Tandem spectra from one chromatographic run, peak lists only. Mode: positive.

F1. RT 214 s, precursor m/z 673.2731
138.0672	34
149.0643	32
151.0376	100
181.0487	44
227.1590	32
313.0915	64
314.0894	35
477.1549	32
579.0152	35
648.2430	34

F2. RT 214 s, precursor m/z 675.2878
137.0597	25
151.0381	100
169.0486	43
181.0520	33
240.1681	22
313.0946	74
314.0945	26
334.8928	20
369.1619	23
396.2136	23

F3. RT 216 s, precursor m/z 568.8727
178.1230	89
310.9659	91
357.0395	84
357.9425	91
386.2085	84
430.7349	96
446.9424	89
446.9886	100
494.1836	88
567.3353	96

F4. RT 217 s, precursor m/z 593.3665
133.0866	88
188.1100	73
428.2688	63
443.1265	63
506.2899	68
544.3922	68
553.5608	65
582.3533	66
590.8669	100
591.3651	92

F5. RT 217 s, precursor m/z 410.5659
145.0969	56
182.0567	68
214.9323	50
271.0340	50
309.1788	59
331.1489	48
345.0862	52
356.0777	49
371.2029	56
403.2241	100

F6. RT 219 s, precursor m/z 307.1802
113.0592	54
129.0760	48
133.0651	47
147.0813	46
196.9928	48
263.9099	49
266.0934	100
287.0652	49
288.9565	46
305.1575	60

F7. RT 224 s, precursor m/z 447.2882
133.0906	52
155.1003	71
166.0897	100
168.1039	58
177.1129	84
199.1261	86
221.1371	49
243.1537	90
287.1764	54
307.1909	48

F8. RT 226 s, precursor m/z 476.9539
144.0774	50
177.1143	57
196.0889	66
210.1158	100
221.1174	55
265.1664	77
292.8530	57
323.8421	51
474.2951	53
475.2855	53

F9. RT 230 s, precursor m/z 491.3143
133.0882	46
177.1162	78
199.1239	43
221.1392	100
235.7786	39
273.0627	43
303.0652	43
353.2335	54
429.9180	41
455.3074	41

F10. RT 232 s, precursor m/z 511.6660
102.0706	72
243.1537	86
265.1692	92
273.8359	100
286.8328	74
287.1801	80
378.1327	78
423.1899	74
440.3871	98
504.3040	85

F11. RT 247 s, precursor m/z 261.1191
111.9890	100
120.9974	83
168.9229	100
169.0031	100
177.8630	71
183.8683	79
186.1691	85
197.0236	85
217.1143	79
221.9349	69

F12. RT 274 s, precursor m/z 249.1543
115.9641	93
129.0557	98
136.0545	86
145.1018	95
146.9052	76
167.1430	71
193.8965	98
229.0739	86
233.1185	76
247.1360	100

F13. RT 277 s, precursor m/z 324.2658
220.9930	40
238.0664	57
267.2649	48
281.1783	47
285.2836	100
286.0208	43
286.2848	48
286.3069	49
304.2854	43
309.1751	49

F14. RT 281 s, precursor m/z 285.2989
101.0637	24
117.0892	22
200.1895	23
208.9469	24
240.2332	100
241.2375	49
249.0817	25
251.2062	27
262.0508	25
283.1872	25

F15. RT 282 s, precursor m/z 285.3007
131.0025	15
141.1615	16
157.1400	16
212.0130	17
224.1637	14
225.0226	13
240.2322	100
241.2401	15
264.9032	14
283.1472	12

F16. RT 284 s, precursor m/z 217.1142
98.9761	83
106.1454	55
109.0995	94
138.9197	55
140.0572	70
176.9616	62
177.0066	68
193.0216	100
200.1417	83
215.0810	49

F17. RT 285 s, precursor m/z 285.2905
106.0895	48
153.1248	24
240.2283	40
242.0994	24
244.9969	21
248.9028	21
253.9419	26
274.9464	25
283.1521	26
285.2870	100

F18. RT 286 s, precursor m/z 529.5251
177.1132	83
182.0619	100
222.1393	79
273.8388	94
280.1780	79
292.8050	81
294.8517	81
367.1916	92
447.1357	82
482.7046	78

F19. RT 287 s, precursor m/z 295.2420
135.1193	25
160.1339	50
193.9848	23
200.1275	32
222.1303	32
239.2314	25
257.2458	38
264.1295	26
293.1787	25
293.2405	100

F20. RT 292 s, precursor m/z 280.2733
95.8727	80
143.0116	100
154.9846	84
178.9897	82
190.1184	95
214.1858	87
237.0050	82
254.1511	96
262.2544	84
278.2476	89

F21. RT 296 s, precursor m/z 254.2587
121.1087	98
156.9901	75
183.8570	74
185.0191	100
191.1788	86
200.0034	70
220.1384	97
229.9565	91
236.2303	70
248.9023	100

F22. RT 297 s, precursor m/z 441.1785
161.8974	71
232.1374	79
353.8908	74
358.0358	100
358.8835	79
375.9135	74
387.9146	79
397.1125	76
402.4801	77
439.3270	73

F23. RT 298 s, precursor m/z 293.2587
96.0305	24
108.0542	22
110.8565	30
113.9642	19
140.1111	20
142.1181	19
160.1350	100
184.0486	27
197.0985	24
273.2145	27

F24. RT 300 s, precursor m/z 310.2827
141.9947	61
145.9536	74
153.0900	62
178.9762	59
191.1100	81
194.0483	59
255.9528	64
258.8646	100
269.2246	96
295.2545	58

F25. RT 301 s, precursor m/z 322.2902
147.9727	73
189.0386	72
197.0006	81
257.8761	73
257.9688	85
283.8938	100
288.9117	70
297.9379	85
305.7792	78
314.2648	90

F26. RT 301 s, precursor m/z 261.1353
130.9726	38
146.9505	33
156.9177	45
183.1372	27
199.0224	33
200.1413	30
219.0061	42
229.0129	38
232.0282	45
261.1331	100

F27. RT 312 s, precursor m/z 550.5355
298.1711	21
436.2895	21
508.9746	28
517.9932	63
526.9857	100
529.4952	47
538.5102	28
538.5553	23
539.0010	22
548.5301	24

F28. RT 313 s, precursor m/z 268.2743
75.0534	80
97.8859	70
127.1318	72
187.9865	72
207.0606	83
219.0146	87
238.2441	100
245.0429	74
251.2086	65
253.1837	100

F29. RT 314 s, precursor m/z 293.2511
98.1006	30
142.1232	31
160.1360	100
219.1059	30
240.9296	30
250.1436	30
252.0862	30
252.9730	30
253.9284	33
273.2185	42

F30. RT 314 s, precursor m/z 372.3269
253.2145	88
253.8903	77
273.0844	68
282.9955	77
291.0869	89
304.9755	100
308.9921	77
346.3242	71
347.9037	77
354.1674	77

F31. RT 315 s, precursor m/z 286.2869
98.1026	13
107.9754	11
111.1183	11
171.9435	12
195.9737	12
199.0754	11
238.2512	15
245.0552	11
268.2641	100
269.2653	18

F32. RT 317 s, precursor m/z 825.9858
437.1872	86
449.0127	86
488.8212	68
545.5649	83
561.1435	100
678.5614	83
696.0751	86
771.6687	99
777.9557	78
794.1411	96

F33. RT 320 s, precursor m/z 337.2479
165.9762	87
183.9240	65
228.2421	65
244.9928	77
263.1366	72
265.0056	70
269.9821	65
273.9464	69
276.7830	66
335.2211	100

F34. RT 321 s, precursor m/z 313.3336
160.8984	44
161.0979	47
253.2120	58
266.9172	44
268.1313	53
268.2626	100
269.2708	81
269.9592	45
311.1891	54
311.2558	47

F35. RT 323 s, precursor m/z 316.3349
116.9940	91
169.1161	88
201.9835	95
213.1146	86
219.9697	95
238.9720	100
268.2747	88
273.1598	91
313.3271	81
314.6953	81

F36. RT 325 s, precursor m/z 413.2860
234.0447	61
346.0238	57
346.8683	58
353.2649	54
364.8941	58
366.1763	59
368.9270	47
407.2439	66
411.2858	49
411.3357	100

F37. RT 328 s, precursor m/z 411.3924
207.0775	78
252.2312	80
295.2058	80
348.3308	98
370.8521	86
374.2437	80
388.2075	84
393.1952	80
409.1988	88
411.3893	100

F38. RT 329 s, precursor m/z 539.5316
255.1694	71
273.1859	49
423.1914	47
442.0522	48
489.4941	56
498.5002	59
500.9994	100
507.5057	64
509.9877	99
519.0159	48

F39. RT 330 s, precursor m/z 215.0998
94.9509	56
155.9938	76
158.9630	44
174.9980	80
176.9978	84
185.0889	88
194.1281	100
202.9744	86
213.1445	84
213.1638	82

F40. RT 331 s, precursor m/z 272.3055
100.9392	61
109.1073	74
158.9580	73
186.9291	74
188.9670	45
224.8992	50
229.0123	58
237.0286	100
270.1029	63

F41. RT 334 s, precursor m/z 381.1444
156.0386	100
163.0281	86
201.8702	71
281.1335	62
313.2036	59
334.9931	65
360.1842	62
360.3769	89
379.2030	79
379.3464	78

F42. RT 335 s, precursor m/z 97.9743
89.0124	43
89.5106	100
89.9253	20

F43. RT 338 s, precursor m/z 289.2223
114.9593	82
140.1082	75
191.9024	62
221.8712	62
237.0804	100
252.9678	84
257.0768	75
273.2197	87
275.0010	66
279.9067	68

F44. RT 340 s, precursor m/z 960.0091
153.0624	82
277.2067	84
504.4348	76
518.3310	100
604.7477	100
613.4110	80
805.2206	78
830.7404	82
951.5560	78
957.9973	84

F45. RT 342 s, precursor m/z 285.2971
122.8932	80
164.1529	70
164.9650	67
200.9044	77
216.2079	72
223.0497	69
226.1095	85
247.2499	85
251.0380	75
274.8330	100

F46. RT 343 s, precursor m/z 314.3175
105.0325	39
123.1205	36
149.0539	35
161.1331	34
175.1863	37
223.0560	32
226.0496	36
296.2933	84
297.2980	100
298.3013	36

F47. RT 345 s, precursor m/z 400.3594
135.0065	22
224.0762	21
232.0548	23
281.2483	100
287.2153	25
302.1078	25
354.8712	27
356.0869	30
360.1540	29
398.2661	33

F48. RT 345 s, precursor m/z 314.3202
135.0042	91
179.0369	67
208.9804	62
222.9991	73
235.1328	85
244.9459	71
258.1822	100
291.0118	85
296.2221	67
312.1584	76

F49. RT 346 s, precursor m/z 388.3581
107.0859	69
121.0733	63
171.0962	61
260.1620	58
268.8680	69
269.2523	100
270.2500	82
271.2553	53
322.9920	57
373.1972	51

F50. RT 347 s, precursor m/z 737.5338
347.2130	64
461.9142	75
642.3405	78
654.1509	96
677.4363	67
679.3696	70
715.4230	100
716.2162	70
718.9296	65
735.4335	68

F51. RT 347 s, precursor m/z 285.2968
112.9697	94
151.0992	81
152.9443	89
209.1933	100
234.9711	81
243.2299	87
246.9057	85
247.2529	81
259.0495	76
283.1586	93

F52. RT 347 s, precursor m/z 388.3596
135.1175	73
143.0729	58
167.0340	70
205.9336	61
244.8151	66
246.8432	66
269.2531	100
272.1508	81
298.9994	64
324.9297	72

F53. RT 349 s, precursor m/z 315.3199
123.9410	43
149.0539	61
152.8754	44
266.9625	45
278.9290	47
296.2964	100
299.3078	52
310.2558	47
313.2564	43
313.3093	48

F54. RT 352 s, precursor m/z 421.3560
117.0629	77
165.0416	92
227.9384	91
229.0725	86
296.2936	72
299.9947	75
314.9988	72
339.1912	74
357.2105	100
393.1596	94

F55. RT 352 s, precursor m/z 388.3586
145.0674	69
219.1233	71
255.2267	71
270.2615	100
280.9234	69
281.9282	69
318.2494	96
342.1994	82
357.1805	69
386.3004	74

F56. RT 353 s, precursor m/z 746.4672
226.9481	73
227.2007	77
542.2693	76
626.2679	79
661.1783	84
674.4564	84
707.5407	90
743.4169	100
743.9399	77
744.4547	77

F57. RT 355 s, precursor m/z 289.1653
90.0046	72
119.0303	86
144.1102	84
215.0536	83
221.9366	100
225.0096	77
233.0911	77
234.0873	64
241.0312	59
287.0737	62

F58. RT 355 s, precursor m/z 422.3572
153.8020	85
165.1311	73
168.9374	95
306.1369	82
307.2667	95
334.1996	64
338.8614	80
344.9696	78
352.0652	89
373.1204	100

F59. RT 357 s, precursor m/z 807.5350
177.1275	68
227.2029	65
332.6516	83
536.3631	68
653.7591	89
667.6825	87
733.8990	76
758.7866	86
802.3491	100
804.8594	76

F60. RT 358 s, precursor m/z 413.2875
154.0711	75
275.8533	100
324.9406	71
336.8643	71
366.7477	66
371.1491	68
373.8550	63
386.2534	68
411.3507	75
411.3907	63

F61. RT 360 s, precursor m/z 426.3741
163.1425	53
189.0490	62
232.0730	61
244.1679	72
307.2590	100
319.9129	61
357.1467	82
359.1426	48
387.2434	52
396.6553	75

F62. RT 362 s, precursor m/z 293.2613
119.0000	9
149.1341	9
151.1066	10
160.1328	100
161.1365	10
162.1401	9
227.9565	10
231.0284	10
276.1972	9
291.1900	12

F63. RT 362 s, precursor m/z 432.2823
110.0739	95
160.8665	90
197.0197	83
225.1619	90
290.1672	85
291.1273	97
331.2522	85
339.2206	85
349.1494	100
367.1449	86

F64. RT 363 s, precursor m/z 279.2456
89.0143	74
145.0195	65
165.9018	71
195.9096	100
197.1175	68
217.8938	82
234.9896	63
236.9429	71
239.0704	77
277.1108	76

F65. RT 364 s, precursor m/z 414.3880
163.1197	92
194.9359	86
233.9505	94
246.2840	84
295.2603	82
303.7775	96
369.3592	100
371.1635	86
397.4011	92
402.2437	90

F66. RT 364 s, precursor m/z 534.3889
195.0749	100
215.1121	86
408.1803	76
417.8540	86
443.1536	83
451.5251	95
456.2565	80
457.5241	80
493.0274	100
511.1663	95

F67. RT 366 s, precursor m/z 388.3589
167.0315	75
187.8690	74
207.9462	70
229.8986	69
244.8838	70
284.2755	100
300.1258	79
330.8757	84
348.9285	75
385.2608	74

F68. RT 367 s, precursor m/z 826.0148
275.0575	68
357.1469	70
509.4041	73
536.5570	73
569.5894	68
637.8751	98
691.9699	71
731.4270	100
771.3202	70
824.0439	68

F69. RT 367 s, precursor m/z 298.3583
109.1073	74
125.1291	56
135.1569	63
161.1053	55
186.2229	51
233.0563	53
239.0857	67
240.2502	53
257.2469	100
263.7404	55

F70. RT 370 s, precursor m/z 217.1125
113.9660	77
115.8988	63
134.9834	100
149.8519	79
174.9888	94
194.8025	77

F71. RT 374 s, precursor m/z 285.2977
104.9367	65
133.0874	90
142.0608	87
166.9775	92
198.1582	85
222.8359	75
234.0722	100
244.1369	67
256.9815	96
261.3287	81

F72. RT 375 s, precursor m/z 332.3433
92.0703	46
119.0846	100
135.0921	64
214.2577	56
274.8726	54
283.9902	61
293.0503	46
313.3410	54
321.8522	63
325.8811	58

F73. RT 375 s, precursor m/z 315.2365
208.1183	69
245.0456	87
248.9048	80
277.9760	100
281.9683	72
291.9053	69
292.0652	79
300.0120	97
313.2191	82
313.3698	80

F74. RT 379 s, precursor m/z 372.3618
126.9813	35
167.1446	27
173.1300	31
207.8715	32
251.1925	29
283.2643	100
284.2720	28
355.1863	44
358.9542	42
370.3328	42

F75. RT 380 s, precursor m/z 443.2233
142.9388	85
228.8798	51
260.0659	65
329.1476	64
338.2133	100
338.8468	59
343.0430	50
384.2068	52
395.9701	51
441.2781	52

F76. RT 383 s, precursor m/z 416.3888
167.1270	61
190.8759	44
297.2766	82
298.2870	100
310.1614	72
313.2180	37
371.0905	43
396.2674	43
414.2765	44
414.3472	49

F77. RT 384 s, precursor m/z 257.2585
121.9509	76
124.0386	100
153.1291	88
181.0905	92
185.1541	67
198.1302	59
236.1013	96
240.1548	90
255.1817	78
255.2055	88

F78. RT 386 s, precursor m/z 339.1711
120.9726	47
140.9599	57
141.9635	43
163.1298	44
167.8967	44
280.1900	51
301.1443	44
328.8082	44
332.2089	43
337.2003	100

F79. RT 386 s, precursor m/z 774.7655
190.1286	64
568.3454	65
633.8353	63
649.3652	72
688.5972	76
725.3094	68
747.2100	67
756.8254	65
761.0029	65
771.4914	100

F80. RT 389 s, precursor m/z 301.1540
119.0933	79
134.9418	92
171.0312	87
178.9650	92
181.1600	88
213.9956	100
258.2622	85
263.2397	81
283.0520	88
285.2828	79

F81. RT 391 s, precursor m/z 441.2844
193.9286	81
231.0798	81
236.9244	82
284.2687	91
329.1837	91
363.0869	91
371.2086	89
388.8430	82
438.3655	100
438.7781	86

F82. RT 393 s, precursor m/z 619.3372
243.1459	77
273.2215	74
305.1453	77
383.2025	76
395.3010	83
535.9897	93
592.8223	99
608.6445	97
611.4953	100
616.3570	71

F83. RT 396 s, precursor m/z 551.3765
94.0224	70
127.0418	66
199.0936	100
250.9175	93
318.9170	59
375.4263	62
459.4965	92
465.2514	59
526.9921	99
549.6996	99

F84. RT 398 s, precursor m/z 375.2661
228.0855	100
243.1893	76
243.9191	73
268.0918	86
304.8706	80
314.0069	96
317.1354	71
336.2762	80
373.1893	94
373.3508	69

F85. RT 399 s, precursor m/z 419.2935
260.7112	80
293.1358	84
299.8154	76
342.3098	92
354.9161	90
368.0024	82
374.8752	100
385.9326	78
388.6544	80
413.4961	76

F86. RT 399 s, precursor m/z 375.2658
135.0019	67
143.8809	83
155.1821	80
262.1688	78
262.9814	67
293.1714	62
313.3620	75
314.1163	100
358.7919	61
372.3365	95

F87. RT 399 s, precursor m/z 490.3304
188.2126	75
291.0491	60
301.2126	100
349.9438	59
416.8779	59
421.8250	52
441.1237	57
444.2682	59
458.3881	89
488.3305	63

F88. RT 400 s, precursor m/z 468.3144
201.9209	76
293.9691	95
380.9873	76
386.1826	80
415.2336	79
420.2527	74
435.8022	95
437.3074	80
465.3093	100
466.3245	85

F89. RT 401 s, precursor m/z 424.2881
241.1081	77
325.2092	79
328.9630	82
340.8787	74
349.7015	90
358.1247	87
360.0365	77
370.0664	82
376.8308	76
407.8700	100

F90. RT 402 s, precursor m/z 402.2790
133.0849	64
168.1080	69
201.0903	51
232.9770	75
239.1445	55
255.2327	55
283.2592	100
356.3156	51
361.0000	52
383.1694	51

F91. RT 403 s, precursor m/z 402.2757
174.0711	86
303.6729	76
309.1488	64
342.0739	81
352.2218	80
359.1385	85
365.7419	80
377.7122	76
391.2832	100
400.3711	95

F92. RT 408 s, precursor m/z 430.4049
135.1151	26
173.0775	26
189.1693	30
221.1456	35
263.7402	29
311.2911	100
341.9121	27
359.0896	28
396.3540	35
428.3713	43

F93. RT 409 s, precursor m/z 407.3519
83.0496	48
129.0707	32
133.0838	63
239.1510	100
270.9845	37
313.8834	31
324.8578	33
341.2611	34
365.8980	32
391.3490	35

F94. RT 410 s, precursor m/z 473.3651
108.0910	94
118.0574	89
134.9995	81
169.0641	78
208.0923	67
220.0047	100
275.7704	72
310.2310	75
313.1927	69
441.2698	72

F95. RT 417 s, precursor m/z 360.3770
98.9814	56
124.8909	61
234.1753	100
265.1444	76
275.2979	69
296.2936	58
297.9195	59
302.8792	71
349.3815	75
358.2188	71

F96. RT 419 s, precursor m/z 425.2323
127.9562	85
130.9448	83
211.1520	87
259.7735	94
298.7857	81
304.6828	100
325.2881	83
337.1194	83
365.1939	87
384.0034	85

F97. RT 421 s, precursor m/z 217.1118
159.9727	84
169.0535	100
176.0668	27
197.1729	93

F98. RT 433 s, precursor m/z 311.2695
139.0967	83
166.0061	74
169.8587	70
184.2065	100
230.8761	85
251.8857	62
271.2574	62
274.8878	85
295.1942	89
309.1378	75

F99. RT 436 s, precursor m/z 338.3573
111.1219	63
157.0862	64
164.8773	79
188.9990	61
268.2635	57
288.1558	61
303.2247	56
321.3153	100
328.9872	64
332.0987	53

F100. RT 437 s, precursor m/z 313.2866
123.1154	71
126.0986	65
152.0613	65
198.9927	65
256.1513	71
257.2002	72
293.7052	67
295.1666	100
300.6863	90
311.1731	62

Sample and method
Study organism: Homo sapiens
MS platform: maXis
Study: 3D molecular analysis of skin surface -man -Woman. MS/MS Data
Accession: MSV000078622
